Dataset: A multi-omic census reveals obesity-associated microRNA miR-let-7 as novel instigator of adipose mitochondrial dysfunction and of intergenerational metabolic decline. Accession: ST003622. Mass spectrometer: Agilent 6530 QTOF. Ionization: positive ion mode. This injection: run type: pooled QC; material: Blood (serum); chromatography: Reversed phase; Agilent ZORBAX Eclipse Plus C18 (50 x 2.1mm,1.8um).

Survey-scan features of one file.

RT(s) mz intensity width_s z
230 111.045 7.4e2 3 -
230 167.088 7.2e2 7 -
231 122.964 1.7e3 31 -
231 480.222 1.4e3 3 -
231 261.142 9.7e2 2 -
231 109.943 7.0e2 5 -
231 120.076 7.0e2 2 -
231 405.197 3.3e3 2 -
231 180.991 7.8e2 11 -
231 140.068 4.2e3 3 -
231 106.086 2.0e3 8 -
231 351.706 1.1e3 2 -
231 160.099 1.0e3 2 -
231 159.971 8.4e2 7 -
231 352.201 7.2e2 1 -
232 182.079 3.7e3 2 -
232 362.178 3.4e3 2 -
232 142.086 2.2e3 3 -
232 136.050 1.6e3 4 -
232 231.166 1.4e3 1 -
232 102.079 7.4e2 7 -
232 186.081 6.9e2 5 -
232 110.014 1.3e3 11 -
232 419.311 9.0e2 4 -
232 159.967 8.1e2 11 -
232 72.937 7.6e2 6 -
232 209.106 1.1e3 2 -
232 376.159 8.1e2 4 -
232 304.139 7.0e2 2 -
233 924.006 1.3e3 2 -
233 456.750 1.2e3 2 2
233 154.968 1.3e3 2 -
233 433.753 7.0e2 2 -
233 173.080 3.0e3 2 -
233 85.029 1.4e3 2 -
233 195.995 1.2e3 14 -
233 149.987 8.7e2 11 -
234 151.034 9.3e2 2 -
234 113.963 7.6e2 8 -
234 110.011 1.2e3 7 -
234 115.083 8.3e2 6 -
234 495.157 3.7e3 2 -
234 157.083 2.5e3 2 -
235 199.144 2.7e3 7 -
235 159.000 1.1e3 7 -
235 207.984 7.1e2 6 -
235 167.013 1.6e3 26 -
235 60.045 1.6e3 8 -
235 223.989 1.3e3 12 -
235 461.088 1.9e3 2 -
235 1041.431 1.1e3 1 -
235 327.106 1.1e3 1 -
235 677.350 7.4e2 2 -
235 255.139 7.2e2 3 -
236 146.117 4.0e3 2 -
236 445.121 3.8e3 2 -
236 467.105 1.2e3 2 -
236 231.077 1.0e3 2 -
236 123.055 8.3e2 5 -
236 274.126 8.2e2 3 -
236 184.989 6.9e2 2 -
236 316.138 3.5e3 2 -
236 136.049 2.3e3 3 -
236 400.249 1.2e3 2 -
236 61.039 9.7e2 9 -
236 129.056 9.1e2 3 -
236 384.220 2.5e3 2 -
236 341.188 7.5e2 2 -
237 324.166 3.7e3 2 1
237 235.118 2.5e3 2 -
237 406.205 1.7e3 1 -
237 330.082 1.4e3 1 -
237 250.114 1.4e3 2 -
237 229.156 1.3e3 4 -
237 156.042 1.2e3 5 -
237 227.088 6.9e2 4 -
237 270.155 2.1e3 2 -
237 253.126 2.0e3 2 -
237 389.134 1.1e3 2 -
237 296.172 8.8e2 2 -
237 136.108 8.7e2 2 -
237 205.097 7.4e2 2 -
237 231.170 2.4e3 2 -
237 165.112 1.5e3 2 -
237 301.129 1.2e3 2 -
237 218.104 7.3e2 5 -
238 421.148 4.1e3 2 -
238 304.175 3.2e3 2 -
238 318.154 2.2e3 1 -
238 280.129 1.5e3 2 -
238 443.128 1.3e3 1 -
238 68.994 1.1e3 18 -
238 349.139 1.7e3 3 -
238 924.013 1.2e3 9 -
239 133.086 4.3e3 2 -
239 89.060 2.5e3 2 -
239 323.103 2.1e3 2 -
239 284.207 1.8e3 2 -
239 139.964 8.4e2 4 -
239 151.099 8.4e2 2 -
239 733.088 7.7e2 2 -
239 709.936 3.0e3 2 -
239 710.077 2.9e3 3 -
239 139.053 1.9e3 2 -
239 177.112 1.4e3 2 -
239 240.318 8.5e2 1 -
239 993.514 7.8e2 1 -
239 180.988 7.1e2 2 -
239 828.252 2.5e3 2 -
239 710.223 1.7e3 2 -
239 827.757 1.2e3 2 3
239 412.885 9.6e2 2 -
239 993.911 7.9e2 2 -
240 709.790 2.0e3 2 -
240 710.358 1.8e3 3 -
240 828.586 1.2e3 2 -
240 151.035 1.2e3 8 -
240 539.185 8.8e2 2 -
240 243.080 8.1e2 3 -
240 279.687 7.9e2 2 -
240 348.074 7.3e2 3 -
240 413.142 3.1e3 1 -
240 129.055 2.9e3 2 -
240 321.151 2.6e3 4 1
240 242.012 2.0e3 2 -
240 316.195 1.6e3 3 -
240 993.708 7.5e2 3 -
240 111.043 1.4e3 2 -
240 535.241 1.2e3 1 -
240 298.182 7.2e2 3 -
240 585.797 3.7e3 2 2
240 235.118 2.3e3 1 -
240 103.041 1.8e3 1 -
241 313.066 2.2e3 1 -
241 150.526 1.4e3 2 -
241 200.088 7.5e2 1 -
241 790.881 4.2e3 2 2
241 115.057 3.9e3 2 -
241 140.069 2.4e3 2 -
241 651.222 2.3e3 2 -
241 637.234 2.1e3 1 -
241 293.085 2.0e3 2 -
241 786.166 1.4e3 2 -
241 116.063 1.2e3 2 -
241 415.046 7.9e2 2 -
241 160.091 3.8e3 2 -
241 443.238 3.6e3 2 -
241 740.355 3.6e3 2 2
241 447.137 1.6e3 2 -
241 464.111 1.2e3 2 -
241 300.041 8.2e2 2 -
241 77.039 7.8e2 2 -
241 790.440 6.9e2 2 -
242 493.907 1.9e3 2 3
242 461.244 1.4e3 3 -
242 203.090 7.8e2 2 -
242 1013.443 1.4e3 2 2
242 917.894 4.1e3 2 2
242 449.965 3.8e3 2 2
242 450.217 3.3e3 2 -
242 276.178 2.6e3 2 -
242 925.376 1.9e3 2 -
242 284.137 1.0e3 2 -
242 573.312 8.7e2 2 -
243 612.268 3.8e3 2 3
243 455.955 3.1e3 2 2
243 593.614 1.2e3 2 -
243 937.374 1.2e3 3 2
243 574.302 1.0e3 2 -
243 615.919 1.0e3 2 3
243 929.391 9.3e2 2 2
243 923.383 8.6e2 2 2
243 924.879 8.0e2 2 -
243 463.696 3.7e3 2 2
243 459.452 2.6e3 2 -
243 459.702 2.4e3 2 -
243 844.314 1.7e3 3 1
243 617.258 1.7e3 2 -
243 618.923 1.1e3 2 -
243 928.877 1.1e3 2 -
243 195.076 1.0e3 3 -
243 290.091 9.1e2 2 -
243 175.119 8.1e2 5 -
243 947.885 6.9e2 2 -
243 456.205 2.4e3 3 -
243 920.906 1.7e3 3 -
243 349.151 1.2e3 2 -
244 230.060 1.9e3 2 -
244 445.255 1.7e3 4 -
244 922.399 1.2e3 2 -
244 561.228 7.1e2 4 -
244 255.045 1.2e3 2 -
244 847.363 9.8e2 2 -
244 889.514 9.5e2 1 -
244 556.273 8.7e2 2 -
244 136.051 7.8e2 2 -
244 202.065 1.6e3 3 -
244 613.262 1.4e3 2 -
244 385.214 1.2e3 2 -
244 231.166 1.2e3 1 -
